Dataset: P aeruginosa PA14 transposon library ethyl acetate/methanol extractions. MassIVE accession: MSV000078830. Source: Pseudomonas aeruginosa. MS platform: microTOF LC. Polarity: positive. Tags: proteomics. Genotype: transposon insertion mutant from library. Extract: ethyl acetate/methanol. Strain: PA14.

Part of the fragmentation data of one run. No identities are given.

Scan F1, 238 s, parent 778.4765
112.046 74, 184.158 80, 252.138 55, 260.164 999, 261.170 317, 262.165 121, 311.048 66, 324.133 58, 354.105 52, 359.137 80, 402.967 52, 414.202 61, 535.845 83

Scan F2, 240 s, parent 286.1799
132.075 28, 146.060 71, 158.061 107, 159.069 370, 160.073 64, 162.053 44, 166.063 38, 171.061 35, 172.075 192, 173.078 75, 174.055 35, 175.064 178, 176.068 34, 183.070 140, 184.075 356, 185.082 76, 186.058 80, 188.073 76, 196.077 46, 198.090 477, 199.091 89, 200.073 93, 202.091 68, 212.101 110, 240.139 104, 270.182 43, 284.198 35, 286.182 999

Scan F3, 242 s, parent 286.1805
130.064 37, 146.058 42, 156.078 31, 158.061 30, 159.068 233, 160.070 61, 162.055 126, 172.075 129, 174.053 27, 175.063 126, 180.080 26, 183.065 76, 184.074 302, 185.079 165, 186.068 28, 188.073 49, 196.074 32, 198.091 411, 199.098 46, 200.087 30, 202.083 25, 210.094 32, 212.107 67, 213.117 26, 214.094 31, 240.139 68, 268.166 26, 286.180 999

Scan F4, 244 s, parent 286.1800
145.047 42, 146.065 45, 158.061 171, 159.069 312, 160.075 77, 162.056 120, 170.060 46, 171.068 66, 172.077 121, 174.054 48, 175.063 84, 176.074 54, 183.069 112, 184.076 349, 185.084 94, 186.078 51, 188.069 59, 196.074 50, 198.092 419, 199.095 83, 200.102 32, 202.086 32, 212.105 70, 226.122 53, 240.142 98, 268.171 38, 270.183 38, 286.181 999

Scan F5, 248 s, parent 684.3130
253.131 62, 266.289 91, 270.192 44, 272.175 81, 277.150 57, 299.952 60, 361.072 99, 377.126 52, 408.217 55, 409.159 999, 410.165 341, 411.165 107, 413.144 52, 582.916 140, 592.264 68, 630.463 70

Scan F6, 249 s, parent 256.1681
118.041 59, 129.056 49, 145.052 60, 146.060 281, 147.070 97, 148.080 49, 158.062 84, 159.067 196, 160.072 87, 168.081 67, 172.076 152, 173.084 127, 174.065 72, 175.064 821, 176.072 85, 177.074 50, 184.075 462, 185.084 194, 186.058 999, 187.053 49, 188.068 310, 192.058 54, 195.111 64, 200.069 89, 201.077 72, 215.106 50, 224.089 55, 256.170 248

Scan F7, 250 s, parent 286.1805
130.073 29, 146.060 48, 158.060 98, 159.067 333, 160.075 94, 162.056 224, 172.076 166, 173.083 68, 174.053 53, 175.064 116, 176.070 52, 183.066 118, 184.075 310, 185.084 135, 186.065 107, 188.072 70, 196.076 24, 198.091 410, 199.098 85, 200.077 58, 201.082 38, 202.085 25, 212.107 50, 214.118 27, 226.127 34, 240.139 81, 268.172 30, 286.181 999

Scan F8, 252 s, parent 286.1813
146.058 54, 156.081 72, 158.062 152, 159.068 466, 160.074 64, 162.055 233, 168.079 39, 172.076 161, 173.083 45, 174.053 69, 175.063 155, 176.071 58, 183.069 111, 184.075 371, 185.081 163, 186.083 128, 188.069 54, 196.072 33, 198.092 484, 199.096 71, 200.079 38, 202.088 30, 210.090 34, 212.105 59, 226.120 41, 240.138 53, 284.206 37, 286.180 999

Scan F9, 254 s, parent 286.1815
144.048 33, 146.059 43, 156.081 46, 158.060 118, 159.069 535, 160.073 100, 162.054 256, 171.067 49, 172.076 177, 174.055 78, 175.063 103, 176.068 66, 183.068 141, 184.075 329, 185.081 129, 186.086 146, 188.071 51, 196.075 34, 198.092 420, 199.095 91, 200.103 52, 212.106 89, 226.120 60, 240.141 70, 268.169 35, 270.185 38, 284.198 36, 286.180 999

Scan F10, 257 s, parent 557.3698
144.043 37, 159.065 71, 183.146 34, 184.079 29, 193.041 43, 203.106 36, 213.026 50, 226.115 34, 260.164 37, 270.183 999, 271.188 77, 272.200 737, 273.208 201, 274.199 49, 286.176 552, 286.878 34, 287.185 156, 288.194 460, 289.194 160, 290.206 37, 300.180 66, 313.164 90, 339.222 43, 341.033 41, 371.968 40, 380.051 56, 516.383 50, 517.050 47

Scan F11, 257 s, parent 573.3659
158.062 29, 172.070 21, 224.231 35, 227.180 28, 229.154 23, 235.117 23, 258.001 24, 268.174 28, 271.178 23, 286.181 999, 287.181 173, 288.081 21, 288.194 660, 288.771 21, 289.198 126, 311.182 30, 314.157 37, 355.016 30, 380.114 28, 449.292 30, 454.223 37, 461.205 23, 508.333 23

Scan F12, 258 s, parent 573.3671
146.054 30, 153.109 20, 159.073 33, 162.056 32, 168.130 25, 173.017 34, 185.075 20, 188.070 20, 198.086 34, 214.097 26, 252.036 20, 270.193 21, 272.191 34, 273.197 30, 277.099 23, 286.178 999, 287.182 131, 288.193 591, 289.197 55, 313.152 34, 428.232 25

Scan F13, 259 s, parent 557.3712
144.043 34, 156.073 34, 156.958 34, 185.084 30, 198.095 35, 212.103 36, 240.128 41, 260.166 32, 263.311 35, 270.185 999, 271.192 80, 272.199 464, 273.197 49, 274.210 38, 275.161 39, 286.182 749, 287.180 87, 288.196 293, 289.199 120, 296.231 43, 299.222 25, 300.205 47, 375.974 47, 378.773 35, 385.276 32, 413.202 26, 501.658 38, 527.319 23

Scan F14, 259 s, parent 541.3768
158.062 25, 159.081 29, 185.084 35, 260.166 39, 269.167 29, 270.184 999, 271.188 224, 272.201 700, 273.208 102, 282.130 24, 286.179 501, 287.184 33, 288.190 57, 300.072 25, 367.690 33, 369.195 29, 391.141 23, 395.477 37, 444.374 29, 506.351 42, 512.523 39

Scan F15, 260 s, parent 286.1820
130.066 29, 144.046 22, 146.060 52, 156.079 44, 158.060 144, 159.069 351, 160.072 91, 162.054 153, 171.068 22, 172.076 145, 174.055 38, 175.063 70, 176.070 34, 183.069 151, 184.076 380, 185.081 123, 186.083 103, 188.070 47, 196.075 24, 198.092 408, 199.097 92, 200.095 21, 202.087 28, 212.106 101, 226.124 74, 240.139 96, 268.170 32, 286.181 999

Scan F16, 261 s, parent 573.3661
286.180 999, 287.181 165, 288.194 199, 289.201 35

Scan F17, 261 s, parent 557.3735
120.044 23, 159.074 31, 184.080 22, 185.085 51, 188.071 36, 200.093 20, 270.185 999, 271.190 207, 272.202 405, 273.202 102, 274.212 20, 284.193 27, 285.975 24, 286.182 945, 287.184 131, 288.193 290, 289.207 91, 290.152 22, 298.210 28, 389.015 20, 467.939 22

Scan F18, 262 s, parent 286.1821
130.066 58, 144.044 41, 146.060 63, 158.060 221, 159.069 791, 160.073 113, 162.055 303, 171.068 34, 172.076 286, 173.081 42, 174.055 53, 175.062 180, 176.070 53, 183.068 139, 184.075 364, 185.081 123, 186.088 290, 188.074 55, 198.092 420, 199.095 81, 212.106 72, 214.122 29, 226.123 77, 240.139 74, 268.168 34, 270.186 42, 284.198 63, 286.181 999

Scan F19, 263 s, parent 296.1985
142.997 57, 145.055 123, 158.058 166, 159.069 976, 160.076 128, 162.058 66, 172.078 999, 173.080 77, 177.048 60, 184.076 183, 185.076 88, 186.096 74, 187.154 60, 196.081 163, 198.087 288, 199.093 103, 200.129 54, 210.090 86, 211.105 66, 212.118 97, 226.116 57, 256.193 103

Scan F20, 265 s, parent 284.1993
116.049 56, 146.060 212, 147.069 64, 157.086 54, 158.060 225, 159.068 999, 160.075 91, 162.058 136, 171.071 72, 172.077 255, 173.078 67, 174.055 142, 175.062 370, 176.067 116, 183.071 179, 184.076 582, 185.082 135, 186.079 168, 188.076 82, 196.077 65, 197.080 64, 198.091 588, 199.102 180, 201.090 59, 212.110 158, 226.122 82, 240.136 72, 284.199 667

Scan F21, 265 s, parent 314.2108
117.053 73, 128.065 89, 158.058 197, 159.070 359, 160.076 94, 162.060 113, 172.077 370, 173.088 79, 174.081 81, 175.059 249, 176.074 110, 182.096 89, 184.076 422, 185.089 333, 186.085 123, 188.066 97, 198.091 150, 199.093 136, 200.087 129, 202.072 71, 210.082 71, 211.097 115, 216.109 160, 272.194 118, 277.163 73, 296.207 92, 312.200 280, 314.211 999

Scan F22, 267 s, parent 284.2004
146.059 70, 147.070 35, 156.078 56, 158.062 96, 159.069 478, 160.075 189, 162.055 88, 170.062 40, 172.077 238, 173.079 96, 174.058 53, 175.063 323, 176.068 63, 183.068 48, 184.076 183, 185.086 30, 186.076 36, 188.068 145, 198.091 362, 199.094 83, 200.102 47, 212.102 38, 213.113 37, 226.120 27, 240.139 51, 244.166 30, 270.193 27, 284.200 999

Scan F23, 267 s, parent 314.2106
106.069 103, 128.051 100, 146.055 128, 159.067 999, 160.073 325, 162.053 598, 172.074 680, 174.075 109, 176.073 118, 184.074 577, 185.084 179, 186.090 206, 196.071 140, 198.093 149, 199.093 91, 202.083 112, 210.100 94, 212.105 140, 216.106 94, 224.919 91, 239.122 109, 260.064 109, 272.202 128, 294.184 112, 296.196 137, 297.198 109, 312.190 386, 314.209 878

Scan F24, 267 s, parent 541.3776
185.084 28, 270.186 999, 271.189 163, 272.202 892, 273.204 103

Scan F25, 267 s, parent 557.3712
159.066 43, 160.077 25, 185.085 33, 199.102 22, 270.185 852, 271.188 161, 272.201 999, 273.204 117, 284.202 135, 285.197 49, 286.180 106, 287.181 27, 288.195 574, 289.200 56, 529.768 24

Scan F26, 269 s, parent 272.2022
130.066 9, 158.062 8, 159.069 334, 160.073 54, 168.081 17, 172.076 190, 173.081 45, 175.064 32, 184.076 144, 185.082 93, 186.087 34, 187.093 9, 188.072 12, 198.089 12, 270.186 191, 272.202 999

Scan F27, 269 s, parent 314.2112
132.046 58, 146.060 60, 158.061 83, 159.066 529, 160.071 110, 162.052 170, 163.058 69, 171.069 47, 172.074 349, 173.078 113, 175.061 133, 176.073 63, 183.067 74, 184.076 312, 185.086 51, 186.090 108, 188.071 88, 189.074 50, 196.074 81, 197.084 87, 198.090 132, 200.107 88, 216.104 85, 226.122 92, 230.119 98, 296.202 67, 312.186 39, 314.212 999

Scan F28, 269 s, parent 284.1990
144.043 53, 146.062 222, 147.071 93, 158.064 195, 159.069 999, 160.074 118, 162.056 413, 168.083 69, 172.077 403, 173.081 82, 174.058 171, 175.063 553, 176.071 51, 183.071 163, 184.075 337, 185.084 146, 186.058 325, 188.069 144, 198.089 446, 199.092 145, 200.100 96, 202.091 142, 212.103 65, 216.098 65, 226.116 62, 242.148 62, 268.164 52, 284.203 256

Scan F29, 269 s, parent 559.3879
270.185 339, 271.187 102, 272.200 769, 273.202 132, 274.198 32, 288.195 999, 289.196 213, 290.205 22, 326.720 23

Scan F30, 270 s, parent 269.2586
146.062 35, 158.059 29, 159.069 526, 160.078 52, 168.080 116, 169.082 35, 172.076 411, 173.082 97, 183.065 27, 184.076 999, 185.083 546, 186.091 164, 198.091 103, 199.099 33, 214.124 40

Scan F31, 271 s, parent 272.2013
130.065 15, 146.057 8, 147.066 23, 158.058 16, 159.068 318, 160.073 91, 168.081 54, 170.066 9, 172.076 182, 173.082 38, 175.063 82, 184.076 239, 185.082 163, 186.086 57, 187.090 13, 188.074 24, 198.093 27, 200.104 9, 270.186 389, 272.202 999

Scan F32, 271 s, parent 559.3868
159.074 49, 162.037 45, 186.083 33, 259.150 40, 270.187 778, 271.205 77, 272.201 894, 273.204 178, 274.185 92, 280.293 45, 286.184 117, 287.175 66, 288.196 999, 289.196 135, 298.218 94, 300.206 35, 302.175 53, 437.203 35, 506.110 54

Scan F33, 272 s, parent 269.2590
145.055 23, 158.062 46, 159.069 658, 160.074 45, 162.052 31, 168.080 159, 172.077 262, 173.082 87, 184.077 999, 185.083 620, 186.089 207, 187.093 25, 198.090 117, 199.098 25

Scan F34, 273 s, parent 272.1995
130.062 9, 145.051 7, 146.058 11, 147.068 13, 158.057 8, 159.069 349, 160.073 65, 168.082 43, 170.063 8, 172.076 202, 173.082 49, 175.062 78, 176.068 9, 184.077 288, 185.083 184, 186.083 51, 187.070 9, 188.073 30, 189.073 12, 198.091 25, 199.093 10, 270.186 364, 272.201 999

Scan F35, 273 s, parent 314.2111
158.060 136, 159.068 530, 160.073 140, 162.054 81, 171.073 48, 172.076 282, 173.081 85, 174.055 79, 175.062 236, 176.072 83, 183.071 44, 184.076 262, 185.082 78, 186.089 109, 188.068 102, 196.075 93, 198.092 108, 199.097 66, 200.105 65, 202.084 57, 210.093 51, 212.109 59, 216.105 62, 272.199 50, 296.201 137, 297.198 64, 312.196 81, 314.212 999

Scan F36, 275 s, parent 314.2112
130.064 40, 158.060 100, 159.069 450, 160.074 105, 162.054 133, 172.076 294, 173.078 74, 174.056 61, 175.062 147, 176.070 70, 183.063 61, 184.076 206, 185.082 62, 186.092 59, 188.071 87, 196.077 102, 198.091 77, 202.085 41, 210.092 65, 212.106 64, 216.102 62, 217.110 31, 224.106 41, 226.121 37, 230.117 48, 296.202 81, 312.194 66, 314.211 999

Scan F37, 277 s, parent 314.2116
146.058 41, 158.060 177, 159.069 472, 160.073 154, 162.053 140, 172.076 329, 173.081 81, 174.060 43, 175.063 141, 176.071 83, 183.073 62, 184.076 220, 185.079 41, 186.091 71, 188.070 127, 196.075 103, 197.079 37, 198.090 129, 199.098 39, 200.102 36, 202.087 59, 210.091 73, 212.104 46, 216.104 62, 224.106 37, 296.199 93, 312.193 60, 314.211 999

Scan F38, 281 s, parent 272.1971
134.064 17, 139.054 23, 142.160 14, 144.074 18, 145.087 20, 146.067 14, 147.066 28, 154.066 16, 156.071 25, 158.060 16, 159.068 360, 159.146 17, 160.072 117, 162.054 20, 170.057 31, 172.076 238, 173.084 98, 174.076 14, 174.951 16, 175.062 138, 184.074 498, 185.084 208, 186.085 66, 188.074 40, 198.058 25, 200.071 22, 270.186 476, 272.201 999

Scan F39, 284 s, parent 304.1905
69.073 60, 91.064 68, 146.060 115, 147.063 93, 159.067 195, 160.048 73, 162.056 235, 172.076 208, 173.094 90, 175.060 999, 176.073 70, 178.049 185, 188.070 90, 189.086 108, 199.058 68, 200.111 103, 201.077 73, 202.084 205, 203.092 73, 214.091 238, 216.102 68, 230.117 113, 240.940 70, 284.180 75, 287.175 68, 301.190 63, 302.206 997, 304.195 553

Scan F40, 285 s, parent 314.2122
130.067 25, 146.062 76, 158.059 68, 159.069 437, 160.074 113, 162.056 112, 172.076 292, 173.079 58, 174.058 93, 175.062 275, 176.066 76, 182.097 26, 183.071 29, 184.073 175, 185.085 45, 186.088 61, 188.073 110, 196.076 75, 198.089 124, 202.086 33, 210.091 55, 212.105 44, 216.100 70, 224.108 30, 230.118 43, 296.200 56, 312.228 35, 314.211 999

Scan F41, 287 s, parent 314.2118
130.065 24, 145.052 18, 146.059 84, 147.067 33, 158.062 43, 159.071 220, 160.073 104, 162.053 61, 172.075 163, 174.053 66, 175.062 104, 176.069 48, 183.068 53, 184.073 133, 185.081 51, 186.084 43, 187.094 18, 188.072 111, 189.076 24, 196.075 35, 197.091 29, 198.093 139, 212.107 27, 216.096 26, 240.140 28, 296.200 58, 312.229 113, 314.212 999

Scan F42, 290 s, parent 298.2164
72.082 18, 145.056 21, 146.061 36, 158.064 35, 159.069 390, 160.069 71, 162.054 21, 168.077 24, 172.078 335, 173.087 66, 174.058 30, 175.070 70, 176.074 27, 183.061 42, 184.077 223, 185.080 127, 186.093 48, 188.070 41, 196.071 25, 198.094 67, 200.111 40, 202.090 22, 203.029 18, 210.091 61, 211.100 37, 212.105 27, 296.199 132, 298.217 999

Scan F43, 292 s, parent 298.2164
118.076 9, 144.043 10, 146.060 24, 158.058 21, 159.068 291, 160.073 35, 161.082 11, 168.087 17, 169.087 9, 172.076 218, 173.080 55, 175.065 17, 177.037 15, 182.105 9, 183.067 27, 184.077 295, 185.082 218, 186.086 82, 196.075 12, 198.098 39, 199.093 13, 210.092 65, 211.100 44, 212.103 26, 214.089 14, 226.126 9, 296.199 112, 298.217 999

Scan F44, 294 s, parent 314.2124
146.059 90, 147.066 47, 158.060 62, 159.069 247, 160.074 48, 162.056 96, 172.074 116, 173.081 21, 174.058 76, 175.064 176, 176.065 34, 183.067 21, 184.076 112, 185.082 54, 186.059 50, 188.071 174, 189.078 53, 198.091 136, 199.095 24, 202.089 43, 212.104 37, 216.102 21, 240.138 50, 254.154 30, 272.209 21, 296.203 34, 312.229 95, 314.212 999

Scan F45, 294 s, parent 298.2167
119.048 7, 145.053 11, 146.058 10, 158.059 19, 159.069 209, 160.074 66, 161.041 6, 168.079 35, 169.089 8, 172.076 225, 173.078 24, 174.090 17, 175.063 24, 177.068 7, 183.066 13, 184.076 228, 185.082 202, 186.088 39, 188.074 19, 192.069 6, 198.092 34, 199.095 17, 211.099 8, 213.101 6, 214.126 25, 292.023 7, 296.205 18, 298.217 999

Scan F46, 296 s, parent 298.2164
130.059 12, 145.056 26, 146.055 9, 148.965 8, 158.060 24, 159.068 388, 160.071 33, 162.062 10, 168.084 59, 172.075 188, 173.083 39, 175.062 22, 183.070 19, 184.077 240, 185.083 226, 186.089 49, 187.084 10, 198.091 42, 199.097 15, 212.109 9, 280.239 11, 296.202 15, 298.216 999

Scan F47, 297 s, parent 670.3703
85.030 137, 107.089 91, 135.123 94, 139.031 100, 152.999 168, 153.049 154, 153.131 411, 171.141 245, 176.997 91, 189.150 94, 191.028 91, 207.013 111, 211.125 126, 273.051 97, 293.212 108, 315.106 999, 320.152 91, 333.107 140, 375.358 94, 381.262 514, 391.084 163, 409.167 151, 503.250 317, 527.316 442, 528.360 100, 537.228 257, 556.972 111, 562.279 148

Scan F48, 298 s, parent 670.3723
84.052 102, 129.056 220, 147.072 105, 153.125 156, 166.992 102, 169.033 112, 171.142 152, 176.066 108, 177.006 173, 211.124 247, 213.076 176, 221.036 112, 260.167 108, 281.051 132, 286.175 146, 305.118 105, 315.106 664, 316.105 146, 316.207 105, 333.109 108, 337.676 119, 347.159 139, 353.231 112, 381.259 999, 503.248 332, 527.314 186, 546.730 105, 561.279 129

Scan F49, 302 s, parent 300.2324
159.069 239, 160.071 41, 168.081 24, 172.076 143, 173.081 40, 184.076 154, 185.082 110, 186.091 48, 187.094 11, 198.089 12, 214.123 14, 298.217 409, 300.233 999

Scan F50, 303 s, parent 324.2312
95.085 48, 120.044 50, 146.024 115, 158.062 66, 159.066 561, 160.069 107, 168.080 67, 172.074 370, 173.083 209, 184.076 267, 185.081 215, 186.093 174, 190.034 45, 191.037 39, 197.083 44, 198.092 299, 199.096 108, 203.061 40, 212.116 88, 214.116 51, 224.104 84, 225.113 51, 226.078 61, 230.101 54, 242.148 44, 302.718 51, 321.088 42, 324.232 999

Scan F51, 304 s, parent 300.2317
159.069 174, 160.073 77, 168.080 23, 172.077 117, 173.083 24, 174.080 14, 175.062 26, 184.075 201, 185.081 79, 186.089 52, 199.099 26, 298.214 605, 300.231 999
